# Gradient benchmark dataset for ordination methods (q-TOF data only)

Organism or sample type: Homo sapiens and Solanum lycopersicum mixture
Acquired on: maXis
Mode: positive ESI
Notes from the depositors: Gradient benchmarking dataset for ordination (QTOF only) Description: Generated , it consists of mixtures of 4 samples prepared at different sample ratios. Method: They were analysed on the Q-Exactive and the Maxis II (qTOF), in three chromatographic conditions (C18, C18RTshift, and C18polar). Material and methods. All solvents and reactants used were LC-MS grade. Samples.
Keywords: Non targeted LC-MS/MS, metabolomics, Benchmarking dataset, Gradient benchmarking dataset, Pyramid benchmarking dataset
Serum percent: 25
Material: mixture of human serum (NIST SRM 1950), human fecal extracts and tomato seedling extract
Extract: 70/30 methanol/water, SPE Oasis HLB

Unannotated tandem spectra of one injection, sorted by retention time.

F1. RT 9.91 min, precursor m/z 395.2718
116.971   27 / 118.977   14 / 139.996   10 / 140.983   14 / 142.997   9 / 144.996   12 / 145.016   15 / 146.992   9
148.960   17 / 150.956   13 / 157.016   25 / 158.015   10 / 158.969   13 / 159.012   14 / 167.036   17 / 170.996   24
173.010   25 / 174.990   100 / 176.987   34 / 179.003   10 / 181.050   17 / 184.983   12 / 185.009   16 / 187.021   11
189.003   93 / 191.000   39 / 195.067   15 / 199.027   22 / 203.022   21 / 209.064   13 / 209.080   11 / 213.037   14
331.181   15 / 349.186   14 / 351.188   11 / 395.274   18

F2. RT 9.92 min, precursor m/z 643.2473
97.063   4 / 107.087   2 / 145.102   3 / 146.060   2 / 173.129   3 / 189.122   3 / 209.079   3 / 221.149   3
223.171   2 / 307.157   3 / 334.201   3 / 403.219   2 / 537.229   6 / 640.422   3 / 641.409   5 / 643.252   100

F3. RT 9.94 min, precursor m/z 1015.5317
643.255   100 / 644.248   32 / 645.212   3 / 645.257   11

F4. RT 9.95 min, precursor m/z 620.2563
269.936   4 / 289.943   6 / 291.939   4 / 329.958   3 / 331.954   9 / 351.959   6 / 353.957   5 / 373.965   4
393.969   19 / 395.964   3 / 413.976   13 / 415.973   12 / 455.987   18 / 457.984   5 / 474.205   3 / 475.207   3
475.993   20 / 477.990   33 / 533.254   14 / 534.255   6 / 540.006   100 / 541.011   7 / 558.016   31 / 561.248   52
562.252   15 / 589.242   3 / 593.276   21 / 594.276   7 / 620.266   4

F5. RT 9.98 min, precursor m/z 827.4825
77.034   1 / 185.043   2 / 223.090   1 / 243.081   2 / 291.188   1 / 292.213   1 / 331.196   3 / 335.262   1
336.259   1 / 446.729   1 / 519.292   20 / 520.297   5 / 521.289   1 / 549.263   6 / 550.273   2 / 551.239   1
566.547   2 / 567.537   1 / 665.440   1 / 827.489   100

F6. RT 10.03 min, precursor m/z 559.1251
99.045   1 / 113.050   1 / 167.027   1 / 167.055   2 / 223.029   1 / 223.063   2 / 224.060   2 / 225.046   5
226.043   2 / 226.065   1 / 227.040   3 / 228.042   1 / 229.036   1 / 266.997   1 / 268.994   1 / 283.049   1
285.010   2 / 287.010   3 / 288.010   1 / 289.005   1 / 299.058   4 / 300.066   1 / 301.060   5 / 302.068   1
304.019   1 / 305.017   1 / 306.024   1 / 355.063   1 / 356.075   1 / 357.064   4 / 358.068   3 / 359.071   1
373.098   2 / 545.408   1 / 559.130   100

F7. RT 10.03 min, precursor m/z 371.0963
147.063   3 / 149.041   5 / 151.023   4 / 167.053   13 / 169.032   8 / 225.042   9 / 250.958   4 / 266.998   38
268.000   6 / 268.979   45 / 269.976   13 / 270.980   3 / 281.051   12 / 282.060   3 / 283.030   26 / 285.010   100
286.010   30 / 287.009   12 / 299.060   36 / 300.064   7 / 301.056   4 / 303.020   24 / 304.022   4 / 355.072   4
356.077   4

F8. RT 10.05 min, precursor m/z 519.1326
149.039   6 / 165.073   5 / 167.055   58 / 168.052   5 / 169.050   5 / 184.069   4 / 223.061   7 / 225.041   21
227.023   3 / 239.097   14 / 240.094   6 / 267.003   4 / 281.053   17 / 282.053   12 / 283.025   12 / 284.028   7
299.062   100 / 300.029   4 / 300.062   37 / 301.060   20 / 326.971   5 / 342.993   5 / 344.979   28 / 345.971   5
346.977   5 / 359.029   6 / 415.036   8 / 516.351   3

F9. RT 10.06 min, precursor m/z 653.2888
121.066   4 / 221.109   3 / 225.142   3 / 269.135   4 / 426.188   3 / 446.208   3 / 454.180   4 / 461.235   4
487.209   6 / 502.195   4 / 521.246   3 / 531.232   3 / 533.235   4 / 535.249   4 / 547.248   5 / 548.228   4
557.232   4 / 559.238   23 / 560.242   5 / 561.173   4 / 561.248   100 / 562.251   44 / 563.258   14 / 587.230   7
588.218   4 / 589.257   11 / 590.250   6 / 593.276   3 / 619.255   10 / 621.270   49 / 622.276   13 / 623.274   7

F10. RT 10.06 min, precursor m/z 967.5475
313.272   45 / 559.138   48 / 611.465   42 / 659.367   68 / 711.316   98 / 712.329   39 / 805.507   42 / 827.507   100
828.480   79

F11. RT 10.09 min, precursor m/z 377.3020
110.070   6 / 119.086   5 / 135.113   6 / 179.142   100 / 180.143   12 / 191.145   4 / 193.159   9 / 331.253   6
377.306   16

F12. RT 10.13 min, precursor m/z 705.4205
95.086   7 / 107.081   5 / 111.044   9 / 121.099   7 / 134.978   9 / 137.059   14 / 137.099   5 / 163.107   5
184.072   100 / 185.073   6 / 204.190   6 / 221.194   7 / 249.180   12 / 277.178   51 / 278.181   12 / 295.187   6
309.163   5 / 313.275   9 / 317.249   6 / 337.171   7 / 534.511   8 / 535.529   11 / 575.510   12 / 576.495   7
589.448   29 / 590.453   17 / 595.464   6 / 702.447   6 / 703.460   6

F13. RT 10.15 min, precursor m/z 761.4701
119.086   3 / 133.101   4 / 135.115   3 / 149.098   4 / 184.073   100 / 185.076   4 / 201.162   14 / 229.160   4
247.171   5 / 275.198   3 / 335.258   15 / 581.421   9 / 582.422   3

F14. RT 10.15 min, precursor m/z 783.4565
107.081   5 / 135.072   4 / 146.098   4 / 184.072   94 / 213.025   3 / 287.161   4 / 344.203   4 / 505.235   11
519.295   26 / 520.300   6 / 521.314   4 / 575.495   3 / 783.466   100

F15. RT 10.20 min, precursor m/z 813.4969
86.094   9 / 91.037   8 / 165.054   9 / 166.117   10 / 184.071   100 / 185.087   9 / 244.129   12 / 519.233   11
519.290   40 / 520.291   16 / 535.286   20 / 536.287   10

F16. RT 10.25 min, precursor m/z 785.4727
127.037   4 / 161.135   5 / 183.064   4 / 184.072   100 / 185.010   4 / 185.075   7 / 223.101   4 / 231.011   4
291.199   5 / 317.206   4 / 491.261   19 / 492.283   4 / 493.265   4 / 519.303   10 / 535.183   5 / 536.301   5
783.415   6 / 783.468   14 / 785.483   86

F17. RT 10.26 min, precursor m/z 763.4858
80.057   6 / 93.070   6 / 95.084   6 / 119.087   15 / 121.096   7 / 123.117   10 / 133.103   6 / 135.120   6
149.090   7 / 149.132   8 / 172.124   8 / 173.132   17 / 179.146   7 / 184.075   73 / 185.075   12 / 187.107   7
195.140   7 / 201.167   6 / 203.105   7 / 207.170   10 / 215.184   8 / 219.171   6 / 233.190   9 / 273.178   7
275.202   9 / 277.216   32 / 278.222   8 / 307.225   100 / 308.229   21 / 335.257   6 / 351.255   12 / 352.251   6
583.431   13 / 584.440   13 / 585.459   7 / 649.442   6

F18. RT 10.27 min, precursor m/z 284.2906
88.073   8 / 97.099   4 / 102.090   10 / 107.085   4 / 115.960   9 / 121.098   7 / 133.972   10 / 149.127   3
212.877   4 / 221.892   5 / 228.896   18 / 230.863   4 / 233.898   7 / 235.894   3 / 238.874   5 / 248.901   5
249.856   4 / 254.891   3 / 256.889   7 / 284.292   100

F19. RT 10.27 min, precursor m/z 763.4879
109.100   4 / 121.097   5 / 123.111   4 / 125.096   4 / 131.082   9 / 135.116   8 / 145.101   9 / 159.116   11
171.117   6 / 173.132   18 / 175.147   4 / 177.130   4 / 179.139   5 / 184.070   34 / 185.079   15 / 186.078   4
187.147   5 / 189.161   5 / 191.142   4 / 199.148   6 / 213.162   5 / 215.175   6 / 233.188   8 / 247.173   4
259.202   17 / 260.213   5 / 277.213   12 / 307.224   100 / 308.229   21 / 309.235   12 / 335.247   6 / 349.241   4
351.251   17 / 352.250   4 / 583.436   12 / 653.437   5

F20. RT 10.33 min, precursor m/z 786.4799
86.070   4 / 184.073   100 / 185.042   7 / 185.075   10 / 213.158   4 / 255.120   5 / 273.180   12 / 291.190   8
292.199   8 / 307.223   7 / 313.263   6 / 335.251   4 / 491.258   33 / 492.265   16 / 493.261   5 / 507.257   12
519.288   9 / 535.290   10 / 783.469   9 / 786.484   73

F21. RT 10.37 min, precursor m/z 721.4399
107.082   38 / 145.050   33 / 147.115   28 / 184.071   39 / 207.138   29 / 240.239   28 / 247.122   43 / 326.301   28
339.143   30 / 343.204   30 / 465.214   100 / 497.301   88 / 658.318   29

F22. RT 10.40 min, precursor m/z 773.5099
93.069   8 / 95.083   8 / 107.081   10 / 109.099   8 / 119.084   10 / 121.100   13 / 131.084   8 / 133.100   13
135.114   13 / 145.100   12 / 147.117   20 / 149.131   9 / 157.098   7 / 159.115   15 / 161.131   18 / 171.116   7
173.132   14 / 175.147   7 / 187.147   10 / 231.211   6 / 241.194   29 / 243.210   7 / 257.188   8 / 259.205   66
260.209   12 / 261.218   18 / 333.241   48 / 334.245   13 / 335.258   88 / 336.260   22 / 519.424   8 / 593.454   10
611.467   100 / 612.469   45 / 613.473   11 / 773.508   7

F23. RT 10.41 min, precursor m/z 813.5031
91.032   1 / 123.117   1 / 127.037   1 / 129.051   1 / 135.117   1 / 145.043   1 / 184.073   4 / 185.040   1
243.080   2 / 244.095   1 / 244.134   1 / 259.202   1 / 261.222   1 / 317.210   1 / 333.245   1 / 335.251   1
336.253   1 / 497.305   1 / 508.313   1 / 519.293   19 / 520.296   5 / 521.305   1 / 535.281   6 / 536.292   2
605.342   1 / 651.467   1 / 813.512   100

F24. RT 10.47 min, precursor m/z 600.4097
121.100   7 / 133.100   9 / 145.101   13 / 147.080   12 / 157.101   12 / 159.115   14 / 163.110   9 / 165.090   44
171.118   8 / 181.122   12 / 183.116   8 / 185.130   7 / 189.127   9 / 203.141   25 / 207.137   11 / 221.153   100
222.156   12 / 234.159   10 / 247.170   15 / 274.191   11 / 286.189   11 / 287.199   10 / 299.202   13 / 312.207   10
313.216   9 / 325.215   13 / 327.230   7 / 340.238   32 / 341.240   10 / 352.240   13 / 425.272   7 / 427.282   8
440.291   19 / 441.293   7 / 520.358   8 / 521.348   6

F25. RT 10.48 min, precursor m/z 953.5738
133.101   4 / 195.990   4 / 383.932   4 / 659.323   5 / 659.364   7 / 660.353   5 / 697.332   7 / 698.334   6
813.524   10 / 814.493   5 / 953.574   100

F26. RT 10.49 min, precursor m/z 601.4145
119.084   10 / 121.099   7 / 133.101   8 / 137.094   6 / 145.099   13 / 147.079   11 / 151.074   8 / 157.101   10
159.116   9 / 163.111   9 / 165.090   49 / 166.093   6 / 171.116   8 / 181.121   12 / 183.116   6 / 185.132   9
189.127   6 / 190.134   6 / 195.116   6 / 197.130   7 / 203.143   28 / 207.137   9 / 211.146   6 / 221.153   100
222.156   16 / 234.161   8 / 247.167   10 / 274.192   7 / 287.201   10 / 299.200   11 / 313.216   7 / 325.214   9
340.238   21 / 352.239   10 / 427.284   8 / 440.289   14

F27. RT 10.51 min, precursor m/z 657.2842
479.245   13 / 493.256   11 / 494.263   18 / 495.242   23 / 496.255   11 / 508.246   23 / 509.256   22 / 510.260   34
511.264   41 / 512.268   14 / 521.251   23 / 522.261   22 / 523.247   13 / 525.284   17 / 526.287   13 / 537.250   100
538.252   66 / 539.264   19 / 551.228   9 / 553.277   39 / 554.282   20 / 555.256   19 / 565.244   11 / 570.287   10
581.274   55 / 582.274   22 / 583.262   14 / 597.268   80 / 598.274   47 / 599.279   14 / 613.302   98 / 614.303   27
615.300   9 / 625.266   68 / 626.269   27 / 657.286   13

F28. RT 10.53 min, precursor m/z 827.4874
145.100   4 / 197.065   3 / 204.087   4 / 243.083   3 / 313.194   3 / 314.179   3 / 331.188   11 / 335.255   5
519.288   16 / 520.300   6 / 531.263   4 / 532.265   3 / 549.269   4 / 566.555   3 / 619.332   3 / 703.407   7
729.417   7 / 730.376   3 / 731.429   3 / 809.369   3 / 809.487   15 / 810.471   10 / 825.469   3 / 825.521   4
827.491   100

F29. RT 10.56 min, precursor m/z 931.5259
109.030   1 / 149.097   1 / 209.081   1 / 261.222   1 / 314.919   1 / 326.139   1 / 347.102   1 / 491.266   2
587.469   2 / 597.416   1 / 653.306   8 / 654.323   4 / 681.349   7 / 682.351   1 / 769.491   1 / 770.521   2
931.538   100

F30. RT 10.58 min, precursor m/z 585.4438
107.082   15 / 109.100   16 / 119.084   15 / 121.099   22 / 131.084   20 / 133.100   20 / 135.116   25 / 145.100   32
147.116   46 / 149.131   24 / 159.116   21 / 161.132   18 / 171.112   16 / 173.133   32 / 175.148   29 / 185.132   21
187.146   21 / 189.160   13 / 201.164   13 / 213.162   15 / 215.178   20 / 217.194   11 / 221.156   14 / 229.194   13
231.175   16 / 233.188   16 / 259.206   17 / 261.221   36 / 285.221   13 / 307.227   25 / 309.238   12 / 335.255   23
493.405   15 / 558.012   25 / 567.440   30 / 585.451   100
